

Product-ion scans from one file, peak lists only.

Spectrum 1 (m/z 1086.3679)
peak_mz = { 596.2046, 1018.5802 };
int = { 20, 100 };

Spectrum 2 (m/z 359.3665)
peak_mz = { 149.1081, 161.1072, 174.1175, 229.1715, 231.1864, 245.2032, 271.2172, 273.1603, 278.2495, 288.1850 };
int = { 18, 22, 100, 47, 49, 87, 19, 29, 32, 51 };

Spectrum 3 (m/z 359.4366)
peak_mz = { 149.1081, 161.1072, 174.1175, 229.1715, 231.1864, 245.2032, 271.2172, 273.1603, 278.2495, 288.1850 };
int = { 18, 22, 100, 47, 49, 87, 19, 29, 32, 51 };

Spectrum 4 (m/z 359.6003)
peak_mz = { 149.1081, 161.1072, 174.1175, 229.1715, 231.1864, 245.2032, 271.2172, 273.1603, 278.2495, 288.1850 };
int = { 18, 22, 100, 47, 49, 87, 19, 29, 32, 51 };

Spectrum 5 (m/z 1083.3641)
peak_mz = { 679.4008, 781.4361, 929.5708, 933.5815, 935.5588, 951.5523, 1016.5985, 1019.5154, 1028.6016 };
int = { 28, 13, 3, 6, 31, 78, 100, 5, 25 };

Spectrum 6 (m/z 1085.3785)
peak_mz = { 679.4008, 935.5588, 951.5523, 1016.5985, 1028.6016, 1075.4890, 1079.4915 };
int = { 3, 3, 8, 10, 2, 100, 22 };

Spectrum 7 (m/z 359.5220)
peak_mz = { 149.1081, 161.1072, 174.1175, 229.1715, 231.1864, 245.2032, 271.2172, 273.1603, 278.2495, 288.1850 };
int = { 18, 22, 100, 47, 49, 87, 19, 29, 32, 51 };

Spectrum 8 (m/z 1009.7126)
peak_mz = { 312.2903 };
int = { 100 };

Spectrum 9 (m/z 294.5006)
peak_mz = { 55.0543, 86.0608, 95.0857, 100.0762, 126.0918, 133.1010, 264.2695, 274.2526, 276.2700, 279.2274 };
int = { 5, 8, 79, 5, 4, 20, 64, 4, 100, 3 };

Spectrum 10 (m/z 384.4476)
peak_mz = { 266.2488, 296.2605, 357.2893 };
int = { 2, 100, 5 };

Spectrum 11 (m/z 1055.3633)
peak_mz = { 332.3152, 703.4047, 781.4381, 894.5336, 1051.4900 };
int = { 18, 9, 12, 73, 100 };

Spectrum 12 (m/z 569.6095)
peak_mz = { 185.0427, 245.0634, 289.0543, 321.2399, 495.2705, 525.3034, 565.3116 };
int = { 3, 18, 85, 2, 100, 36, 11 };
